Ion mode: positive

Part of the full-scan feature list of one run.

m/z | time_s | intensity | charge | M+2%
273.041 | 42 | 1.1e4 | - | -
278.020 | 42 | 1.0e4 | - | -
310.172 | 42 | 6.4e3 | - | -
325.010 | 42 | 5.1e3 | - | -
197.002 | 42 | 3.5e3 | - | -
240.134 | 43 | 4.1e3 | - | -
230.104 | 43 | 1.8e4 | - | -
211.107 | 43 | 1.5e4 | 1 | -
332.145 | 43 | 7.8e3 | 1 | -
296.031 | 43 | 7.5e3 | - | -
295.035 | 43 | 5.4e3 | - | -
269.160 | 43 | 3.9e3 | - | -
249.152 | 44 | 1.3e4 | 1 | -
236.070 | 44 | 1.1e4 | - | -
320.946 | 44 | 3.7e3 | - | -
174.992 | 45 | 7.0e3 | - | -
128.951 | 45 | 1.7e4 | - | -
136.931 | 45 | 1.0e4 | - | -
167.013 | 45 | 4.3e3 | - | -
183.998 | 45 | 3.7e3 | - | -
110.008 | 45 | 2.4e4 | 1 | -
156.041 | 45 | 5.2e3 | - | -
265.020 | 45 | 3.3e3 | - | -
141.959 | 46 | 2.3e4 | - | -
215.093 | 46 | 6.2e3 | - | -
154.989 | 46 | 4.9e3 | - | -
203.036 | 46 | 4.4e3 | - | -
273.955 | 46 | 4.3e3 | - | -
139.987 | 46 | 4.2e3 | - | -
128.019 | 46 | 1.7e4 | - | -
139.018 | 46 | 4.0e3 | - | -
185.022 | 46 | 3.3e3 | - | -
142.976 | 46 | 8.0e3 | - | -
218.980 | 46 | 4.8e3 | - | -
112.006 | 46 | 4.1e3 | - | -
97.992 | 47 | 1.9e4 | - | -
141.000 | 47 | 7.3e3 | - | -
160.986 | 47 | 6.8e3 | - | -
79.018 | 47 | 4.3e3 | - | -
113.964 | 47 | 2.1e4 | - | -
130.966 | 47 | 1.3e4 | - | -
159.969 | 47 | 7.2e3 | - | -
298.042 | 47 | 5.7e3 | - | -
200.021 | 47 | 5.0e3 | - | -
316.052 | 47 | 4.2e3 | - | -
187.056 | 47 | 3.2e3 | - | -
346.019 | 47 | 6.8e3 | - | -
118.122 | 47 | 3.9e3 | - | -
255.945 | 47 | 3.3e3 | - | -
171.535 | 48 | 1.5e4 | 1 | -
313.051 | 48 | 1.1e4 | 1 | 14
162.529 | 48 | 1.1e4 | 2 | -
380.997 | 48 | 8.0e3 | - | -
264.051 | 48 | 5.7e3 | 2 | -
347.038 | 48 | 5.6e3 | - | -
150.078 | 48 | 5.3e3 | - | -
200.024 | 48 | 5.0e3 | - | -
210.018 | 48 | 4.7e3 | - | -
151.034 | 48 | 3.9e3 | - | -
196.986 | 48 | 6.2e3 | - | -
218.148 | 48 | 4.6e3 | - | -
244.078 | 48 | 3.6e3 | - | -
338.180 | 49 | 5.8e3 | - | -
302.135 | 49 | 5.7e3 | - | -
203.006 | 49 | 3.8e3 | - | -
374.154 | 49 | 1.7e4 | 1 | -
283.024 | 49 | 1.5e4 | - | -
338.184 | 49 | 7.0e3 | - | -
203.150 | 49 | 5.7e3 | - | -
270.161 | 49 | 4.2e3 | - | -
317.218 | 49 | 5.0e3 | - | -
527.092 | 49 | 4.3e3 | - | -
537.019 | 50 | 7.0e3 | 1 | -
542.609 | 50 | 3.8e3 | - | -
444.088 | 50 | 3.3e3 | - | -
365.065 | 50 | 3.1e3 | - | -
260.195 | 50 | 1.3e4 | - | -
220.026 | 50 | 1.3e4 | - | -
451.575 | 50 | 7.0e3 | 2 | -
600.017 | 50 | 5.4e3 | - | -
182.324 | 50 | 5.2e3 | - | -
261.054 | 50 | 5.1e3 | - | -
423.083 | 50 | 5.0e3 | - | -
447.106 | 50 | 4.2e3 | - | -
756.038 | 50 | 3.8e3 | 1 | -
412.088 | 50 | 3.8e3 | - | -
685.137 | 50 | 3.8e3 | 1 | -
443.584 | 50 | 3.5e3 | - | -
683.115 | 50 | 2.5e4 | 1 | -
117.057 | 50 | 2.4e4 | - | -
103.055 | 50 | 2.1e4 | - | -
109.064 | 50 | 2.0e4 | - | -
136.348 | 50 | 1.9e4 | - | -
566.197 | 50 | 1.6e4 | 1 | 38
562.068 | 50 | 1.4e4 | 1 | 10
417.075 | 50 | 1.4e4 | 1 | 17
448.118 | 50 | 1.2e4 | 1 | 18
510.612 | 50 | 8.6e3 | - | -
483.088 | 50 | 8.3e3 | 1 | -
420.073 | 50 | 8.0e3 | 2 | -
226.043 | 50 | 7.5e3 | - | -
511.106 | 50 | 7.4e3 | 1 | -
510.104 | 50 | 7.4e3 | - | -
537.024 | 50 | 7.3e3 | 1 | -
431.131 | 50 | 7.1e3 | - | -
385.124 | 50 | 6.5e3 | 1 | -
718.089 | 50 | 6.4e3 | 1 | -
785.214 | 50 | 6.2e3 | 1 | -
485.054 | 50 | 6.1e3 | - | -
612.132 | 50 | 5.9e3 | 2 | -
746.113 | 50 | 5.7e3 | 1 | -
310.564 | 50 | 5.7e3 | 2 | -
502.622 | 50 | 5.4e3 | 1 | -
620.621 | 50 | 4.7e3 | - | -
241.156 | 50 | 4.4e3 | - | -
480.065 | 50 | 4.4e3 | - | -
638.131 | 50 | 4.4e3 | - | -
650.146 | 50 | 4.3e3 | 1 | -
401.307 | 50 | 3.8e3 | - | -
200.129 | 50 | 3.8e3 | - | -
534.119 | 50 | 3.7e3 | 2 | -
702.115 | 50 | 3.7e3 | 1 | 43
503.131 | 50 | 3.5e3 | - | -
250.057 | 51 | 1.6e4 | 1 | 16
77.038 | 51 | 1.6e4 | 1 | -
107.049 | 51 | 1.3e4 | - | -
542.107 | 51 | 7.4e3 | - | -
175.086 | 51 | 7.0e3 | - | -
708.166 | 51 | 6.7e3 | 1 | -
130.065 | 51 | 6.6e3 | - | -
349.982 | 51 | 6.3e3 | - | -
431.126 | 51 | 6.0e3 | 1 | 36
597.136 | 51 | 5.3e3 | 1 | -
192.032 | 51 | 5.2e3 | - | -
135.068 | 51 | 4.9e3 | - | -
651.618 | 51 | 4.5e3 | 2 | -
604.153 | 51 | 4.3e3 | 1 | -
801.187 | 51 | 4.2e3 | - | -
108.081 | 51 | 3.6e3 | - | -
134.060 | 51 | 3.4e3 | - | -
629.197 | 51 | 3.3e3 | 1 | 30
94.040 | 51 | 3.3e3 | - | -
221.093 | 51 | 1.9e4 | - | -
220.029 | 51 | 1.5e4 | - | -
326.123 | 51 | 1.3e4 | 1 | -
420.079 | 51 | 8.5e3 | - | -
282.002 | 51 | 6.7e3 | - | -
366.116 | 51 | 3.3e3 | - | -
178.086 | 51 | 1.2e4 | 1 | -
338.054 | 51 | 1.1e4 | 1 | -
541.095 | 51 | 8.3e3 | - | -
294.180 | 51 | 5.5e3 | - | -
160.075 | 51 | 4.1e3 | - | -
230.184 | 51 | 1.4e4 | - | -
152.057 | 51 | 7.7e3 | - | -
387.185 | 51 | 4.2e3 | - | -
604.094 | 51 | 4.2e3 | - | -
255.134 | 52 | 1.1e4 | - | -
241.153 | 52 | 4.8e3 | - | -
532.192 | 52 | 8.6e3 | 1 | -
570.138 | 52 | 6.9e3 | 1 | -
367.094 | 52 | 5.0e3 | - | -
449.091 | 53 | 7.3e3 | - | -
373.101 | 53 | 5.8e3 | - | -
466.237 | 53 | 5.8e3 | 1 | -
326.128 | 53 | 9.0e3 | - | -
538.168 | 53 | 4.8e3 | - | -
545.217 | 53 | 3.6e3 | 1 | -
410.654 | 53 | 3.4e3 | - | -
470.184 | 54 | 1.8e4 | - | -
416.259 | 54 | 1.4e4 | 1 | 23
383.139 | 54 | 4.5e3 | 1 | -
301.645 | 54 | 4.1e3 | - | -
268.023 | 54 | 6.8e3 | - | -
623.260 | 54 | 4.1e3 | - | -
405.193 | 54 | 8.0e3 | - | -
170.011 | 54 | 4.7e3 | - | -
286.054 | 54 | 4.7e3 | - | -
491.116 | 55 | 1.2e4 | 1 | 12
194.046 | 55 | 3.5e3 | - | -
322.077 | 55 | 2.2e4 | 1 | 14
344.059 | 55 | 1.9e4 | 1 | -
304.065 | 55 | 8.1e3 | - | -
443.134 | 55 | 4.4e3 | - | -
529.065 | 55 | 3.4e3 | - | -
230.069 | 55 | 3.3e3 | - | -
274.093 | 55 | 5.6e3 | - | -
457.997 | 55 | 5.3e3 | - | -
464.069 | 55 | 4.4e3 | - | -
247.048 | 55 | 3.9e3 | - | -
189.007 | 56 | 2.1e4 | - | -
360.024 | 56 | 1.3e4 | - | -
180.516 | 56 | 7.9e3 | 2 | -
189.521 | 56 | 7.3e3 | - | -
173.029 | 56 | 6.4e3 | - | -
272.956 | 56 | 4.3e3 | - | -
378.035 | 56 | 4.2e3 | - | -
260.195 | 56 | 6.2e3 | - | -
529.060 | 57 | 3.4e3 | - | -
421.092 | 57 | 1.0e4 | 1 | -
403.105 | 57 | 4.5e3 | - | -
906.226 | 57 | 3.3e3 | - | -
331.171 | 58 | 2.1e4 | 1 | 17
447.203 | 58 | 1.0e4 | - | -
383.135 | 58 | 1.0e4 | - | -
285.165 | 58 | 9.3e3 | 1 | -
329.122 | 58 | 6.3e3 | 2 | -
538.730 | 58 | 4.5e3 | 2 | -
462.198 | 58 | 2.2e4 | 2 | -
364.138 | 58 | 2.0e4 | 1 | -
488.194 | 58 | 1.9e4 | 1 | -
317.114 | 58 | 1.9e4 | 1 | -
432.452 | 58 | 1.3e4 | - | -
451.209 | 58 | 1.2e4 | 2 | -
601.278 | 58 | 1.2e4 | 1 | -
342.168 | 58 | 1.1e4 | 1 | -
268.020 | 58 | 1.1e4 | - | -
568.151 | 58 | 1.1e4 | 1 | -
585.300 | 58 | 1.1e4 | 1 | -
448.208 | 58 | 8.8e3 | - | -
293.154 | 58 | 8.2e3 | 2 | -
154.083 | 58 | 8.1e3 | - | -
217.059 | 58 | 8.0e3 | - | -
590.135 | 58 | 7.2e3 | - | -
286.033 | 58 | 6.0e3 | - | -
176.065 | 58 | 5.4e3 | - | -
473.198 | 58 | 5.4e3 | - | -
532.160 | 58 | 4.9e3 | - | -
394.666 | 58 | 4.9e3 | - | -
620.250 | 58 | 4.4e3 | 2 | -
386.676 | 58 | 3.9e3 | - | -
538.169 | 58 | 3.9e3 | - | -
445.635 | 58 | 3.4e3 | - | -
358.704 | 58 | 3.3e3 | - | -
555.160 | 58 | 3.2e3 | - | -
460.221 | 58 | 3.2e3 | 1 | -
623.258 | 58 | 2.0e4 | 1 | 11
385.665 | 58 | 1.7e4 | 2 | -
301.644 | 58 | 1.7e4 | - | -
516.188 | 58 | 1.4e4 | 1 | -
607.285 | 58 | 1.1e4 | 1 | 15
377.675 | 58 | 8.5e3 | 2 | -
500.211 | 58 | 7.0e3 | 1 | 22
438.242 | 58 | 6.8e3 | - | -
341.135 | 58 | 6.7e3 | - | -
478.172 | 58 | 6.5e3 | 2 | -
443.223 | 58 | 6.5e3 | 2 | -
339.095 | 58 | 6.4e3 | 1 | -
454.711 | 58 | 6.3e3 | 1 | -
617.249 | 58 | 5.6e3 | 1 | -
369.127 | 58 | 5.0e3 | - | -
436.232 | 58 | 4.7e3 | - | -
321.138 | 58 | 4.3e3 | 2 | -
570.184 | 58 | 3.9e3 | 1 | -
393.647 | 58 | 3.8e3 | 2 | -
366.690 | 58 | 3.7e3 | 2 | -
443.720 | 58 | 3.7e3 | 2 | -
469.180 | 58 | 3.5e3 | 2 | -
337.111 | 58 | 3.2e3 | 2 | -
303.175 | 59 | 1.1e4 | 1 | -
232.026 | 59 | 6.4e3 | - | -
546.722 | 59 | 6.0e3 | 2 | -
476.199 | 59 | 5.9e3 | - | -
770.318 | 59 | 5.8e3 | 1 | -
473.190 | 59 | 5.5e3 | 2 | -
737.192 | 59 | 5.5e3 | - | -
312.131 | 59 | 5.3e3 | 1 | -
586.160 | 59 | 5.2e3 | - | -
465.203 | 59 | 4.6e3 | - | -
606.099 | 59 | 3.8e3 | - | -
639.233 | 59 | 3.8e3 | - | -
437.065 | 59 | 3.7e3 | - | -
378.680 | 59 | 3.4e3 | - | -
552.174 | 59 | 3.4e3 | 1 | -
310.148 | 59 | 3.3e3 | 2 | -
284.116 | 59 | 3.2e3 | - | -
234.065 | 59 | 1.4e4 | 1 | -
470.686 | 59 | 9.9e3 | 1 | 11
323.125 | 59 | 8.6e3 | - | -
518.222 | 59 | 4.3e3 | - | -
218.088 | 59 | 3.2e3 | - | -
200.077 | 60 | 1.5e4 | - | -
314.124 | 60 | 4.5e3 | - | -
360.179 | 60 | 6.8e3 | 1 | -
296.112 | 60 | 6.0e3 | - | -
403.106 | 60 | 5.3e3 | - | -
309.043 | 60 | 3.7e3 | - | -
385.095 | 61 | 7.5e3 | - | -
286.030 | 61 | 6.2e3 | - | -
428.138 | 61 | 4.4e3 | - | -
251.055 | 61 | 3.5e3 | - | -
141.000 | 61 | 2.0e4 | - | -
194.153 | 61 | 1.4e4 | - | -
231.908 | 61 | 1.2e4 | - | -
280.095 | 61 | 9.7e3 | - | -
300.006 | 61 | 8.2e3 | 1 | -
170.047 | 61 | 7.5e3 | - | -
188.059 | 61 | 5.4e3 | - | -
199.187 | 61 | 4.3e3 | - | -
115.052 | 61 | 4.2e3 | - | -
275.090 | 62 | 6.9e3 | - | -
259.091 | 62 | 5.0e3 | - | -
275.087 | 62 | 7.6e3 | - | -
318.017 | 62 | 4.2e3 | - | -
255.945 | 62 | 4.2e3 | - | -
230.100 | 63 | 5.3e3 | - | -
290.945 | 63 | 3.5e3 | - | -
294.954 | 64 | 3.7e3 | - | -
112.520 | 65 | 5.0e3 | - | -
236.995 | 65 | 3.7e3 | - | -
211.002 | 65 | 2.4e4 | - | -
195.024 | 65 | 3.6e3 | - | -
224.033 | 65 | 7.1e3 | - | -
206.025 | 65 | 4.5e3 | - | -
229.012 | 65 | 4.4e3 | - | -
103.516 | 65 | 4.2e3 | - | -
269.042 | 66 | 4.0e3 | - | -
266.137 | 66 | 4.8e3 | - | -
184.026 | 66 | 3.5e3 | - | -
173.028 | 66 | 7.1e3 | - | -
202.038 | 66 | 7.0e3 | - | -
247.048 | 66 | 4.6e3 | - | -
248.046 | 66 | 3.9e3 | - | -
272.956 | 67 | 7.1e3 | - | -
207.019 | 67 | 4.9e3 | - | -
272.960 | 67 | 7.2e3 | - | -
201.085 | 67 | 3.3e3 | - | -
218.151 | 68 | 6.8e3 | 1 | -
316.048 | 68 | 4.5e3 | - | -
266.140 | 68 | 4.6e3 | - | -
226.068 | 69 | 7.9e3 | - | -
218.977 | 69 | 3.6e3 | - | -
236.995 | 69 | 3.9e3 | - | -
151.061 | 70 | 1.1e4 | - | -
173.042 | 70 | 5.4e3 | - | -
223.987 | 70 | 5.9e3 | - | -
228.121 | 70 | 4.4e3 | - | -
283.020 | 70 | 3.5e3 | - | -
294.154 | 71 | 2.2e4 | - | -
251.061 | 71 | 1.2e4 | - | -
258.133 | 71 | 8.1e3 | - | -
230.138 | 71 | 5.8e3 | 1 | -
234.112 | 71 | 3.7e3 | - | -
130.016 | 71 | 3.5e3 | - | -
313.032 | 71 | 3.3e3 | - | -
241.156 | 71 | 4.0e3 | - | -
275.077 | 71 | 3.9e3 | - | -
176.552 | 71 | 3.3e3 | - | -
200.128 | 71 | 1.5e4 | - | -
182.117 | 71 | 6.4e3 | 1 | -
288.204 | 71 | 3.9e3 | - | -
288.200 | 72 | 4.3e3 | - | -
280.092 | 72 | 2.1e4 | - | -
111.010 | 72 | 4.2e3 | - | -
278.126 | 73 | 3.2e3 | - | -
239.139 | 73 | 8.7e3 | 1 | -
241.153 | 73 | 4.0e3 | - | -
126.990 | 73 | 3.9e3 | - | -
255.006 | 74 | 3.3e3 | - | -
158.961 | 74 | 6.2e3 | - | -
167.013 | 74 | 6.0e3 | - | -
237.084 | 74 | 5.2e3 | - | -
146.060 | 74 | 4.9e3 | - | -
203.034 | 74 | 6.1e3 | - | -
195.966 | 74 | 6.2e3 | - | -
208.943 | 74 | 3.8e3 | - | -
176.556 | 74 | 3.7e3 | - | -
128.951 | 75 | 1.8e4 | - | -
290.945 | 75 | 6.3e3 | - | -
231.907 | 75 | 4.8e3 | - | -
255.010 | 75 | 3.5e3 | - | -
202.013 | 75 | 3.2e3 | - | -
265.153 | 75 | 3.2e3 | - | -
255.942 | 75 | 7.2e3 | - | -
273.953 | 76 | 1.0e4 | - | -
268.103 | 76 | 4.2e3 | - | -
257.975 | 76 | 5.1e3 | - | -
195.113 | 76 | 3.6e3 | - | -
139.018 | 77 | 5.2e3 | - | -
279.910 | 77 | 3.2e3 | - | -
175.085 | 77 | 4.7e3 | 1 | -
218.977 | 77 | 3.9e3 | - | -
239.966 | 77 | 3.3e3 | - | -
203.081 | 77 | 1.9e4 | 1 | -
236.070 | 77 | 1.9e4 | - | -
130.966 | 77 | 1.5e4 | - | -
216.056 | 77 | 4.2e3 | - | -
145.000 | 77 | 3.2e3 | - | -
264.144 | 78 | 1.6e4 | - | -
218.145 | 78 | 1.5e4 | - | -
221.093 | 78 | 1.4e4 | - | -
130.064 | 78 | 6.4e3 | - | -
236.995 | 78 | 3.7e3 | - | -
241.979 | 78 | 3.3e3 | - | -
220.023 | 78 | 5.4e3 | - | -
184.002 | 78 | 3.9e3 | - | -
228.121 | 78 | 7.2e3 | - | -
126.994 | 79 | 3.5e3 | - | -
213.123 | 79 | 4.3e3 | - | -
247.138 | 80 | 4.7e3 | - | -
